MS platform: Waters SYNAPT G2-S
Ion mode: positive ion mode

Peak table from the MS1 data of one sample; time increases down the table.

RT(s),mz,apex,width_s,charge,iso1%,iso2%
162,229.138,2.3e2,6,-,-,-
162,151.915,1.8e2,7,-,-,-
162,258.884,1.7e2,6,-,-,-
162,133.920,1.7e2,6,-,-,-
162,98.977,1.4e2,5,-,-,-
162,139.959,9.2e1,4,-,-,-
163,171.143,3.6e2,4,-,-,-
163,172.970,1.3e2,12,-,-,-
163,199.005,1.1e2,5,-,-,-
163,151.919,9.7e1,5,-,-,-
163,139.000,6.6e1,2,-,-,-
163,197.123,2.4e2,3,-,-,-
163,302.078,1.3e2,7,-,-,-
163,194.950,1.3e2,9,-,-,-
163,190.925,1.2e2,6,-,-,-
163,101.957,1.1e2,10,-,-,-
163,173.073,3.7e2,8,-,-,-
163,176.980,1.5e2,11,-,-,-
163,163.034,1.4e2,6,-,-,-
163,130.002,1.4e2,11,-,-,-
163,156.885,1.4e2,5,-,-,-
163,217.854,1.4e2,7,-,-,-
163,236.935,1.3e2,4,-,-,-
163,112.964,1.0e2,6,-,-,-
165,172.128,3.4e2,4,-,-,-
165,122.053,2.1e2,5,-,-,-
165,246.859,1.8e2,4,-,-,-
165,92.959,1.7e2,5,-,-,-
165,174.122,1.5e2,7,-,-,-
165,367.266,1.4e2,6,-,-,-
165,177.942,9.9e1,4,-,-,-
165,187.118,7.6e1,8,-,-,-
166,199.174,1.1e2,6,-,-,-
167,312.325,1.7e2,8,-,-,-
167,120.004,9.8e1,7,-,-,-
168,100.950,4.2e2,7,-,-,-
168,209.977,1.4e2,3,-,-,-
168,179.058,1.1e2,10,-,-,-
168,230.888,2.8e2,6,-,-,-
168,193.926,2.5e2,7,-,-,-
168,138.961,1.5e2,4,-,-,-
168,182.959,1.5e2,7,-,-,-
168,141.929,1.3e2,2,-,-,-
168,184.989,3.4e2,2,-,-,-
168,102.005,2.8e2,6,-,-,-
168,317.049,1.4e2,8,-,-,-
168,182.185,1.3e2,7,-,-,-
168,241.884,1.2e2,2,-,-,-
168,280.869,1.2e2,5,-,-,-
168,457.281,1.0e2,4,-,-,-
169,214.914,2.7e2,2,-,-,-
169,170.090,1.5e2,8,-,-,-
169,182.956,3.6e2,2,-,-,-
169,192.946,1.9e2,3,-,-,-
169,219.933,1.7e2,2,-,-,-
169,178.904,1.4e2,2,-,-,-
169,144.986,1.2e2,10,-,-,-
169,114.976,1.2e2,7,-,-,-
169,328.880,7.0e1,6,-,-,-
169,194.113,3.0e2,2,-,-,-
169,184.880,1.2e2,12,-,-,-
169,140.955,1.2e2,3,-,-,-
169,110.002,1.0e2,12,-,-,-
169,205.926,9.0e1,4,-,-,-
170,100.925,2.8e2,3,-,-,-
170,93.967,1.4e2,6,-,-,-
170,136.069,1.0e2,3,-,-,-
171,149.018,2.5e2,3,-,-,-
171,114.959,1.8e2,8,-,-,-
171,209.977,1.4e2,4,-,-,-
171,90.969,1.1e2,12,-,-,-
171,168.948,1.0e2,8,-,-,-
171,88.973,8.1e1,8,-,-,-
171,130.961,7.4e1,5,-,-,-
171,268.907,3.9e2,3,-,-,-
171,214.137,3.0e2,2,-,-,-
171,154.976,2.5e2,6,-,-,-
171,114.998,1.8e2,11,-,-,-
171,212.971,6.9e1,3,-,-,-
171,150.908,1.1e2,13,-,-,-
171,141.928,1.0e2,3,-,-,-
171,223.902,1.3e2,11,-,-,-
171,229.139,1.2e2,7,-,-,-
173,98.965,3.1e2,3,-,-,-
173,195.907,3.0e2,3,-,-,-
173,199.144,1.7e2,5,-,-,-
173,114.962,1.5e2,7,-,-,-
173,131.074,1.5e2,4,-,-,-
173,124.949,1.3e2,3,-,-,-
173,161.091,1.2e2,5,-,-,-
173,127.972,3.1e2,8,-,-,-
173,149.016,1.4e2,3,-,-,-
173,222.123,1.2e2,4,-,-,-
173,147.071,8.1e1,2,-,-,-
173,413.272,2.8e2,8,-,-,-
173,219.932,1.8e2,3,-,-,-
174,190.928,2.0e2,2,-,-,-
174,131.943,7.2e1,5,-,-,-
174,192.935,2.1e2,9,-,-,-
174,156.957,2.0e2,8,-,-,-
174,179.911,1.5e2,8,-,-,-
174,103.948,9.5e1,5,-,-,-
174,199.176,1.9e2,5,-,-,-
174,94.957,1.2e2,1,-,-,-
174,160.958,1.2e2,6,-,-,-
174,217.101,1.2e2,10,-,-,-
174,149.090,5.7e1,5,-,-,-
175,111.961,2.2e2,20,-,-,-
175,200.138,2.0e2,4,-,-,-
175,384.271,1.2e2,3,-,-,-
175,131.923,2.1e2,6,-,-,-
175,429.247,1.6e2,16,-,-,-
175,177.943,1.5e2,14,-,-,-
175,158.968,1.4e2,14,-,-,-
175,138.983,1.2e2,8,-,-,-
175,114.977,1.2e2,5,-,-,-
176,105.027,1.5e2,8,-,-,-
176,183.106,1.4e2,6,-,-,-
176,92.959,1.1e2,9,-,-,-
176,241.881,1.3e2,5,-,-,-
176,109.961,1.2e2,7,-,-,-
176,130.002,9.0e1,4,-,-,-
176,93.967,8.1e1,5,-,-,-
178,209.926,2.0e2,4,-,-,-
178,139.957,1.8e2,9,-,-,-
178,163.033,1.8e2,6,-,-,-
178,112.949,1.4e2,9,-,-,-
178,120.004,1.2e2,7,-,-,-
178,145.029,1.1e2,8,-,-,-
179,137.957,3.5e2,9,-,-,-
179,141.929,1.3e2,6,-,-,-
179,213.886,1.1e2,6,-,-,-
179,230.886,3.5e2,10,-,-,-
179,138.964,2.5e2,3,-,-,-
179,189.934,1.2e2,7,-,-,-
179,140.960,3.2e2,5,-,-,-
179,154.976,2.6e2,2,-,-,-
179,122.052,2.1e2,3,-,-,-
179,166.952,2.0e2,7,-,-,-
179,140.954,1.0e2,7,-,-,-
180,131.074,1.4e2,2,-,-,-
180,140.995,2.5e2,3,-,-,-
180,181.929,1.6e2,7,-,-,-
180,284.238,1.4e2,5,-,-,-
180,170.090,1.1e2,9,-,-,-
181,229.140,1.9e2,4,-,-,-
181,181.105,1.8e2,4,-,-,-
181,142.953,1.5e2,14,-,-,-
181,131.997,1.2e2,6,-,-,-
181,262.860,9.2e1,14,-,-,-
181,171.141,2.6e2,8,-,-,-
181,154.972,2.1e2,3,-,-,-
181,143.951,1.1e2,7,-,-,-
182,174.142,2.2e2,3,-,-,-
182,213.884,1.7e2,3,-,-,-
182,214.911,1.7e2,5,-,-,-
182,180.942,1.3e2,4,-,-,-
182,219.934,1.2e2,7,-,-,-
182,114.059,1.1e2,3,-,-,-
182,182.023,1.1e2,3,-,-,-
183,116.924,1.0e2,5,-,-,-
183,86.946,6.4e1,3,-,-,-
184,161.006,2.3e2,5,-,-,-
184,162.931,1.3e2,5,-,-,-
184,156.955,1.2e2,8,-,-,-
184,98.978,7.3e1,13,-,-,-
184,184.879,1.7e2,4,-,-,-
184,94.958,1.3e2,5,-,-,-
184,126.965,1.0e2,6,-,-,-
184,135.074,2.4e2,7,-,-,-
184,268.908,2.0e2,2,-,-,-
184,413.271,1.8e2,3,-,-,-
184,280.872,6.7e1,3,-,-,-
185,156.036,2.7e2,9,-,-,-
185,161.091,1.9e2,14,-,-,-
185,209.976,1.6e2,6,-,-,-
185,307.860,1.9e2,4,-,-,-
185,193.920,1.1e2,4,-,-,-
186,182.956,2.6e2,9,-,-,-
186,140.956,2.2e2,4,-,-,-
186,219.929,1.3e2,3,-,-,-
187,134.935,3.2e2,7,-,-,-
187,301.074,2.8e2,13,-,-,-
187,214.915,2.4e2,11,-,-,-
187,214.138,2.0e2,7,-,-,-
187,176.978,1.8e2,8,-,-,-
187,112.963,1.5e2,9,-,-,-
187,170.091,1.3e2,12,-,-,-
187,391.263,1.2e2,11,-,-,-
187,174.123,8.2e1,6,-,-,-
187,226.896,6.1e1,4,-,-,-
187,197.124,2.3e2,12,-,-,-
187,194.949,1.4e2,8,-,-,-
187,219.052,1.1e2,8,-,-,-
187,220.930,1.0e2,7,-,-,-
188,163.033,1.7e2,6,-,-,-
188,218.923,1.1e2,13,-,-,-
188,207.981,1.0e2,5,-,-,-
188,151.916,1.9e2,10,-,-,-
188,193.927,1.6e2,6,-,-,-
188,168.993,1.5e2,4,-,-,-
188,284.236,1.3e2,2,-,-,-
188,167.086,1.1e2,6,-,-,-
189,195.908,3.4e2,7,-,-,-
189,114.958,2.2e2,8,-,-,-
189,100.924,2.0e2,5,-,-,-
189,118.079,1.7e2,9,-,-,-
189,213.118,9.7e1,4,-,-,-
189,96.930,6.8e1,9,-,-,-
191,260.936,8.4e1,5,-,-,-
191,268.907,2.9e2,5,-,-,-
191,183.108,2.8e2,7,-,-,-
191,171.144,2.7e2,7,-,-,-
191,194.113,2.6e2,10,-,-,-
191,192.935,1.5e2,8,-,-,-
191,138.980,1.4e2,13,-,-,-
191,204.112,1.2e2,7,-,-,-
191,145.029,1.1e2,8,-,-,-
191,223.901,1.1e2,6,-,-,-
191,135.981,6.0e1,6,-,-,-
192,284.293,1.7e2,3,-,-,-
192,130.001,1.4e2,9,-,-,-
192,109.962,1.3e2,14,-,-,-
192,317.051,1.0e2,10,-,-,-
192,116.968,2.1e2,9,-,-,-
192,114.977,1.6e2,6,-,-,-
192,98.979,1.2e2,6,-,-,-
192,190.932,7.7e1,5,-,-,-
193,172.130,1.3e2,5,-,-,-
193,139.981,3.5e2,12,-,-,-
193,173.073,2.9e2,6,-,-,-
193,193.925,2.8e2,2,-,-,-
193,143.953,1.8e2,9,-,-,-
193,429.250,1.3e2,6,-,-,-
193,184.881,1.0e2,4,-,-,-
193,168.949,9.0e1,5,-,-,-
193,309.938,8.6e1,7,-,-,-
193,264.901,7.4e1,3,-,-,-
194,102.005,2.8e2,8,-,-,-
194,142.956,2.7e2,7,-,-,-
194,98.963,2.3e2,9,-,-,-
194,229.136,1.4e2,10,-,-,-
194,187.120,9.6e1,6,-,-,-
194,174.122,2.0e2,3,-,-,-
194,92.993,1.2e2,8,-,-,-
194,82.006,1.1e2,7,-,-,-
194,116.022,2.2e2,4,-,-,-
194,99.961,1.9e2,7,-,-,-
194,192.943,1.7e2,3,-,-,-
194,192.142,1.5e2,21,-,-,-
194,92.959,8.5e1,5,-,-,-
195,152.973,1.7e2,8,-,-,-
195,190.929,1.7e2,10,-,-,-
195,150.908,1.0e2,6,-,-,-
195,94.958,9.9e1,3,-,-,-
195,214.137,1.6e2,4,-,-,-
196,136.915,2.0e2,3,-,-,-
196,124.965,1.4e2,4,-,-,-
196,89.064,1.1e2,3,-,-,-
196,178.904,1.0e2,7,-,-,-
197,179.059,1.6e2,4,-,-,-
197,114.963,1.3e2,7,-,-,-
197,86.011,1.2e2,12,-,-,-
197,179.101,5.3e1,4,-,-,-
197,312.325,1.7e2,3,-,-,-
197,214.913,3.0e2,4,-,-,-
197,241.880,1.8e2,6,-,-,-
197,193.927,1.2e2,4,-,-,-
197,383.259,7.9e1,6,-,-,-
198,161.007,3.1e2,4,-,-,-
198,182.959,2.3e2,4,-,-,-
198,120.004,2.2e2,2,-,-,-
198,429.246,1.8e2,4,-,-,-
198,207.979,1.7e2,2,-,-,-
198,179.913,8.2e1,4,-,-,-
198,212.969,5.4e1,4,-,-,-
198,140.063,1.8e2,5,-,-,-
198,268.912,1.7e2,4,-,-,-
198,177.942,1.4e2,8,-,-,-
198,122.053,9.0e1,7,-,-,-
199,140.960,3.4e2,3,-,-,-
199,136.924,2.1e2,4,-,-,-
199,138.965,1.9e2,2,-,-,-
199,88.974,6.8e1,4,-,-,-
199,181.103,1.8e2,4,-,-,-
199,149.017,1.7e2,10,-,-,-
199,200.143,2.4e2,2,-,-,-
199,279.860,1.0e2,4,-,-,-
200,166.954,2.1e2,7,-,-,-
200,98.965,1.8e2,9,-,-,-
200,141.978,1.6e2,6,-,-,-
200,135.074,8.2e1,7,-,-,-
201,139.980,3.5e2,9,-,-,-
201,173.072,2.4e2,7,-,-,-
201,187.121,1.7e2,5,-,-,-
201,204.113,1.6e2,5,-,-,-
201,156.957,1.6e2,7,-,-,-
201,181.927,1.3e2,14,-,-,-
201,199.176,1.3e2,11,-,-,-
201,213.884,1.6e2,5,-,-,-
201,110.003,1.3e2,5,-,-,-
201,197.121,1.1e2,8,-,-,-
201,143.953,8.6e1,6,-,-,-
201,413.277,7.8e1,7,-,-,-
203,125.980,3.6e2,4,-,-,-
203,105.026,2.2e2,9,-,-,-
204,141.976,2.7e2,8,-,-,-
204,209.977,1.2e2,7,-,-,-
205,142.961,8.5e1,7,-,-,-
205,161.090,1.9e2,23,-,-,-
206,156.035,3.9e2,9,-,-,-
206,99.962,2.0e2,4,-,-,-
206,152.971,1.1e2,6,-,-,-
206,272.874,9.2e1,3,-,-,-
206,260.936,8.4e1,6,-,-,-
207,192.154,4.0e2,11,-,-,-
207,142.957,2.2e2,10,-,-,-
207,179.100,1.2e2,5,-,-,-
207,170.091,1.1e2,6,-,-,-
207,98.977,7.9e1,6,-,-,-
207,161.007,2.0e2,5,-,-,-
207,140.085,9.1e1,7,-,-,-
207,104.002,4.1e2,4,-,-,-
207,280.872,1.9e2,2,-,-,-
207,139.955,1.2e2,5,-,-,-
207,182.130,1.1e2,4,-,-,-
207,189.930,9.4e1,5,-,-,-
207,90.970,7.8e1,5,-,-,-
208,135.074,1.1e2,4,-,-,-
208,222.125,8.1e1,4,-,-,-
209,219.053,2.2e2,6,-,-,-
209,229.138,1.2e2,13,-,-,-
209,214.135,1.1e2,5,-,-,-
209,124.949,1.0e2,9,-,-,-
209,131.075,9.8e1,3,-,-,-
209,191.913,1.3e2,4,-,-,-
209,236.936,8.1e1,4,-,-,-
210,131.924,3.0e2,4,-,-,-
210,156.957,1.9e2,4,-,-,-
210,192.936,1.8e2,6,-,-,-
210,201.884,1.8e2,7,-,-,-
210,150.909,1.4e2,3,-,-,-
210,207.980,1.1e2,6,-,-,-
210,301.075,2.9e2,15,-,-,-
210,114.959,2.5e2,1,-,-,-
210,192.942,1.8e2,4,-,-,-
210,168.951,1.2e2,3,-,-,-
210,86.946,9.2e1,6,-,-,-
211,134.935,3.9e2,6,-,-,-
211,209.926,3.2e2,4,-,-,-
211,138.962,1.6e2,3,-,-,-
211,78.977,1.2e2,18,-,-,-
211,174.142,2.1e2,5,-,-,-
211,93.967,2.1e2,11,-,-,-
211,312.326,2.0e2,8,-,-,-
211,193.925,1.9e2,9,-,-,-
211,284.293,1.9e2,3,-,-,-
211,219.933,1.4e2,8,-,-,-
211,109.962,1.1e2,7,-,-,-
211,298.877,7.0e1,4,-,-,-
212,184.987,2.6e2,4,-,-,-
212,120.004,2.2e2,2,-,-,-
212,192.154,3.4e2,3,-,-,-
212,136.925,1.7e2,3,-,-,-
212,179.910,1.4e2,6,-,-,-
212,135.074,1.3e2,7,-,-,-
212,195.115,9.9e1,6,-,-,-
213,142.953,2.0e2,2,-,-,-
213,197.124,2.0e2,5,-,-,-
213,103.948,9.6e1,7,-,-,-
213,183.091,6.5e1,7,-,-,-
214,413.274,2.2e2,6,-,-,-
214,114.959,2.2e2,6,-,-,-
214,114.964,1.9e2,7,-,-,-
214,140.996,1.5e2,9,-,-,-
214,139.957,1.4e2,5,-,-,-
214,140.955,1.2e2,5,-,-,-
214,154.983,1.1e2,12,-,-,-
216,172.128,2.2e2,6,-,-,-
216,122.053,2.2e2,4,-,-,-
216,246.859,1.7e2,20,-,-,-
216,105.026,1.5e2,8,-,-,-
216,384.266,1.1e2,5,-,-,-
217,173.071,2.2e2,6,-,-,-
217,118.080,1.7e2,5,-,-,-
217,218.926,1.3e2,5,-,-,-
217,209.922,2.6e2,4,-,-,-
217,186.918,1.3e2,7,-,-,-
217,171.143,3.4e2,11,-,-,-
217,102.007,1.8e2,3,-,-,-
217,176.979,1.7e2,7,-,-,-
217,293.110,1.7e2,5,-,-,-
217,199.176,1.4e2,3,-,-,-
217,101.957,1.2e2,6,-,-,-
217,177.942,1.1e2,5,-,-,-
218,268.909,3.0e2,2,-,-,-
218,191.937,2.9e2,8,-,-,-
218,164.122,1.2e2,4,-,-,-
218,193.914,7.6e1,5,-,-,-
218,174.146,7.3e1,3,-,-,-
